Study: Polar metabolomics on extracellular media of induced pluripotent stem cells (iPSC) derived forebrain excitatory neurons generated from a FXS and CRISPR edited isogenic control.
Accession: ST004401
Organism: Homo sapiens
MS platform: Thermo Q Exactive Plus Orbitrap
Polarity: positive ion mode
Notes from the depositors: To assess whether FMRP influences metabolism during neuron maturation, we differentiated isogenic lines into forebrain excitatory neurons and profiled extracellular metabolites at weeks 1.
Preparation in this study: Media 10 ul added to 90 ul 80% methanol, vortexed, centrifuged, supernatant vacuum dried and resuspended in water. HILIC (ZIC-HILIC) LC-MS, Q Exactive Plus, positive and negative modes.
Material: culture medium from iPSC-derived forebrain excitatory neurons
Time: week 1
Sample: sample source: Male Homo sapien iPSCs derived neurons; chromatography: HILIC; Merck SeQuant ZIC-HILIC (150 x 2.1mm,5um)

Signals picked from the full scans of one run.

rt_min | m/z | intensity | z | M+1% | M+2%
0.05 | 97.076 | 1.1e6 | - | - | -
0.05 | 158.118 | 5.1e5 | - | - | -
0.07 | 98.072 | 1.6e6 | - | - | -
0.07 | 124.087 | 5.7e5 | - | - | -
0.12 | 110.072 | 7.5e5 | - | - | -
0.29 | 107.061 | 7.0e5 | 1 | 8 | -
0.32 | 112.087 | 1.2e6 | - | - | -
0.32 | 97.076 | 1.2e6 | - | - | -
0.32 | 119.090 | 6.9e5 | - | - | -
0.41 | 112.087 | 1.1e6 | - | - | -
0.71 | 97.076 | 9.8e5 | - | - | -
0.71 | 127.087 | 5.3e5 | - | - | -
0.85 | 112.087 | 1.2e6 | - | - | -
0.88 | 97.076 | 1.0e6 | - | - | -
0.90 | 130.159 | 1.1e7 | 1 | 0 | -
0.90 | 131.118 | 8.2e5 | 1 | 9 | -
0.92 | 131.163 | 9.7e5 | 1 | 5 | -
0.95 | 74.097 | 3.7e6 | - | - | -
1.00 | 74.097 | 4.1e6 | - | - | -
1.00 | 73.077 | 1.7e6 | - | - | -
1.00 | 90.092 | 1.4e6 | - | - | -
1.00 | 97.076 | 1.2e6 | - | - | -
1.22 | 119.090 | 7.0e5 | - | - | -
1.34 | 97.076 | 9.6e5 | - | - | -
1.36 | 104.107 | 9.1e5 | - | - | -
1.48 | 74.097 | 4.5e6 | - | - | -
1.48 | 119.090 | 6.3e5 | - | - | -
1.56 | 90.092 | 1.3e6 | - | - | -
1.60 | 237.196 | 1.0e6 | 1 | 15 | -
1.60 | 130.123 | 7.4e5 | - | - | -
1.65 | 97.076 | 1.1e6 | - | - | -
1.65 | 112.087 | 1.1e6 | - | - | -
1.68 | 110.072 | 7.3e5 | - | - | -
1.68 | 119.090 | 6.4e5 | - | - | -
1.82 | 112.087 | 1.0e6 | - | - | -
1.94 | 104.071 | 5.0e5 | - | - | -
1.97 | 393.286 | 7.5e6 | 1 | 23 | 3
1.97 | 376.259 | 5.3e6 | 1 | 21 | 3
1.97 | 449.312 | 3.9e6 | 1 | 25 | 3
1.97 | 149.060 | 2.5e6 | 1 | 11 | -
1.97 | 171.113 | 2.1e6 | - | - | -
1.97 | 449.348 | 2.1e6 | 1 | 30 | -
1.97 | 163.075 | 1.9e6 | 1 | 11 | -
1.97 | 421.317 | 1.2e6 | 1 | 24 | -
1.99 | 387.180 | 1.4e6 | 1 | 22 | -
2.06 | 206.114 | 5.5e5 | - | - | -
2.06 | 493.129 | 5.3e5 | - | - | -
2.09 | 470.143 | 5.0e8 | 1 | 21 | 4
2.09 | 136.062 | 3.4e7 | 1 | 6 | -
2.09 | 265.047 | 2.4e7 | 1 | 10 | 2
2.09 | 140.011 | 1.2e6 | - | - | -
2.09 | 117.535 | 1.1e6 | - | - | -
2.09 | 961.261 | 1.0e6 | - | - | -
2.09 | 119.035 | 9.3e5 | - | - | -
2.09 | 71.048 | 7.6e5 | - | - | -
2.11 | 206.104 | 9.2e7 | 1 | 10 | -
2.11 | 939.279 | 2.7e7 | 1 | 41 | 12
2.11 | 98.985 | 3.6e6 | - | - | -
2.11 | 176.995 | 2.0e6 | - | - | -
2.11 | 97.029 | 1.9e6 | 1 | 7 | -
2.11 | 207.101 | 1.6e6 | - | - | -
2.11 | 104.364 | 1.2e6 | - | - | -
2.11 | 137.059 | 6.7e5 | - | - | -
2.13 | 470.199 | 6.8e5 | - | - | -
2.16 | 97.029 | 1.3e6 | 1 | 11 | -
2.18 | 492.125 | 2.8e6 | - | - | -
2.18 | 206.094 | 5.6e5 | - | - | -
2.18 | 279.093 | 5.5e5 | - | - | -
2.18 | 240.180 | 5.0e5 | - | - | -
2.18 | 508.100 | 5.0e5 | - | - | -
2.20 | 408.187 | 9.3e5 | 1 | 24 | -
2.25 | 290.269 | 1.2e7 | 1 | 17 | 1
2.25 | 123.081 | 5.3e5 | - | - | -
2.27 | 98.072 | 5.5e5 | - | - | -
2.30 | 228.085 | 6.5e5 | - | - | -
2.37 | 309.148 | 1.2e7 | 1 | 13 | 4
2.37 | 708.242 | 1.9e6 | 1 | 30 | 7
2.37 | 240.123 | 8.2e5 | 1 | 20 | -
2.37 | 331.130 | 5.3e5 | 1 | 17 | -
2.37 | 343.295 | 5.2e5 | 1 | 22 | -
2.39 | 168.069 | 2.5e6 | 1 | 8 | -
2.39 | 206.025 | 8.1e5 | - | - | -
2.39 | 190.051 | 6.4e5 | - | - | -
2.42 | 266.161 | 1.5e6 | 1 | 9 | -
2.42 | 611.189 | 9.7e5 | 1 | 24 | 10
2.42 | 98.072 | 8.4e5 | - | - | -
2.44 | 275.139 | 9.4e5 | 1 | 16 | -
2.44 | 119.090 | 5.5e5 | - | - | -
2.47 | 114.092 | 1.1e6 | - | - | -
2.47 | 220.097 | 1.0e6 | 1 | 13 | -
2.47 | 239.149 | 8.6e5 | 1 | 13 | -
2.47 | 239.139 | 8.5e5 | 1 | 18 | -
2.49 | 282.114 | 3.3e6 | 2 | 24 | -
2.49 | 488.154 | 1.1e6 | 1 | 25 | -
2.49 | 98.072 | 1.1e6 | - | - | -
2.49 | 104.071 | 7.3e5 | - | - | -
2.51 | 74.097 | 4.2e6 | - | - | -
2.51 | 97.076 | 9.7e5 | - | - | -
2.51 | 112.087 | 9.7e5 | - | - | -
2.54 | 168.069 | 2.1e6 | - | - | -
2.56 | 88.076 | 2.6e6 | - | - | -
2.56 | 130.159 | 1.3e6 | - | - | -
2.56 | 195.123 | 5.6e5 | - | - | -
2.59 | 114.092 | 1.1e7 | 1 | 6 | -
2.61 | 90.092 | 1.3e6 | 1 | 7 | -
2.61 | 194.085 | 1.1e6 | - | - | -
2.61 | 267.145 | 5.6e5 | 1 | 15 | -
2.63 | 74.097 | 4.8e6 | - | - | -
2.63 | 799.195 | 6.6e5 | 1 | 34 | 12
2.66 | 400.101 | 7.9e7 | 1 | 15 | 2
2.66 | 422.083 | 1.6e6 | 1 | 15 | 4
2.78 | 338.146 | 1.1e7 | 1 | 15 | -
2.80 | 88.076 | 2.5e6 | - | - | -
2.80 | 98.072 | 1.2e6 | - | - | -
2.80 | 130.159 | 1.2e6 | - | - | -
2.80 | 112.087 | 9.3e5 | - | - | -
2.80 | 104.107 | 7.4e5 | - | - | -
2.80 | 119.090 | 7.4e5 | - | - | -
2.85 | 74.097 | 5.2e6 | - | - | -
2.85 | 90.092 | 1.1e6 | - | - | -
2.85 | 111.092 | 5.1e5 | - | - | -
2.90 | 112.087 | 9.9e5 | 1 | 9 | -
2.95 | 168.069 | 3.0e6 | - | - | -
2.95 | 98.072 | 1.2e6 | - | - | -
2.97 | 97.076 | 1.2e6 | - | - | -
2.97 | 110.072 | 6.6e5 | 1 | 8 | -
2.97 | 130.123 | 6.0e5 | - | - | -
2.97 | 83.061 | 4.8e5 | - | - | -
2.99 | 224.114 | 3.8e7 | 1 | 10 | -
2.99 | 154.072 | 4.8e6 | 1 | 6 | -
2.99 | 225.111 | 7.2e5 | - | - | -
3.04 | 130.159 | 9.7e5 | - | - | -
3.19 | 186.112 | 2.1e6 | - | - | -
3.21 | 168.069 | 2.5e6 | - | - | -
3.21 | 98.072 | 1.2e6 | - | - | -
3.21 | 90.092 | 1.1e6 | - | - | -
3.23 | 123.055 | 4.9e7 | 1 | 0 | -
3.23 | 124.059 | 3.1e6 | 1 | 4 | -
3.23 | 355.063 | 1.6e6 | 1 | 22 | 5
3.23 | 156.042 | 4.8e5 | - | - | -
3.31 | 172.097 | 1.1e6 | 1 | 10 | -
3.33 | 130.159 | 1.1e6 | - | - | -
3.35 | 167.093 | 2.8e6 | 1 | 7 | -
3.35 | 131.118 | 7.5e5 | - | - | -
3.38 | 341.127 | 6.4e6 | 1 | 17 | 4
3.38 | 90.092 | 9.4e5 | - | - | -
3.45 | 178.123 | 2.7e7 | 1 | 12 | -
3.45 | 91.055 | 6.7e5 | - | - | -
3.45 | 111.092 | 4.8e5 | - | - | -
3.52 | 112.087 | 1.1e6 | - | - | -
3.55 | 130.123 | 5.4e5 | - | - | -
3.59 | 73.077 | 1.6e6 | - | - | -
3.59 | 98.072 | 1.3e6 | - | - | -
3.64 | 157.170 | 5.9e5 | - | - | -
3.69 | 128.954 | 5.5e5 | - | - | -
3.72 | 121.040 | 9.7e5 | 1 | 6 | -
3.72 | 139.050 | 5.3e5 | 1 | 9 | -
3.76 | 130.159 | 1.0e6 | - | - | -
3.79 | 170.081 | 7.2e7 | 1 | 9 | 1
3.79 | 152.071 | 1.2e7 | 1 | 9 | -
3.79 | 134.060 | 2.3e6 | 1 | 7 | -
3.79 | 90.092 | 1.1e6 | - | - | -
3.79 | 97.076 | 8.8e5 | 1 | 11 | 9
3.79 | 124.076 | 5.6e5 | - | - | -
3.79 | 111.092 | 4.9e5 | - | - | -
3.81 | 74.097 | 5.2e6 | - | - | -
3.86 | 130.159 | 1.2e6 | - | - | -
3.86 | 97.076 | 1.2e6 | 1 | 8 | 7
3.88 | 113.071 | 5.3e5 | - | - | -
3.88 | 113.108 | 4.8e5 | 1 | 8 | -
3.91 | 226.118 | 1.4e6 | 1 | 13 | -
3.91 | 150.055 | 8.7e5 | 1 | 12 | -
3.91 | 168.066 | 5.9e5 | 1 | 14 | 17
3.96 | 470.143 | 1.0e7 | - | - | -
3.96 | 400.101 | 4.0e6 | - | - | -
3.96 | 88.076 | 3.9e6 | 1 | 5 | -
3.96 | 171.149 | 2.4e6 | - | - | -
3.96 | 224.114 | 1.5e6 | - | - | -
3.96 | 144.982 | 1.2e6 | - | - | -
3.96 | 100.112 | 6.6e5 | 1 | 8 | -
3.96 | 146.980 | 4.9e5 | - | - | -
3.98 | 74.097 | 5.9e6 | - | - | -
4.00 | 232.154 | 1.4e6 | 1 | 13 | -
4.00 | 110.072 | 7.8e5 | 1 | 7 | -
4.00 | 104.107 | 7.6e5 | - | - | -
4.00 | 83.061 | 5.8e5 | - | - | -
4.03 | 97.076 | 1.3e6 | - | - | -
4.03 | 95.061 | 7.8e5 | - | - | -
4.10 | 72.081 | 5.2e5 | - | - | -
4.13 | 112.087 | 1.0e6 | - | - | -
4.15 | 128.954 | 6.5e5 | - | - | -
4.20 | 97.076 | 1.1e6 | - | - | -
4.25 | 268.104 | 2.4e6 | 1 | 12 | -
4.25 | 98.072 | 1.5e6 | - | - | -
4.25 | 130.159 | 1.2e6 | - | - | -
4.25 | 90.092 | 1.2e6 | - | - | -
4.25 | 112.087 | 1.1e6 | - | - | -
4.25 | 124.087 | 5.6e5 | - | - | -
4.25 | 111.092 | 5.1e5 | - | - | -
4.27 | 74.097 | 5.4e6 | - | - | -
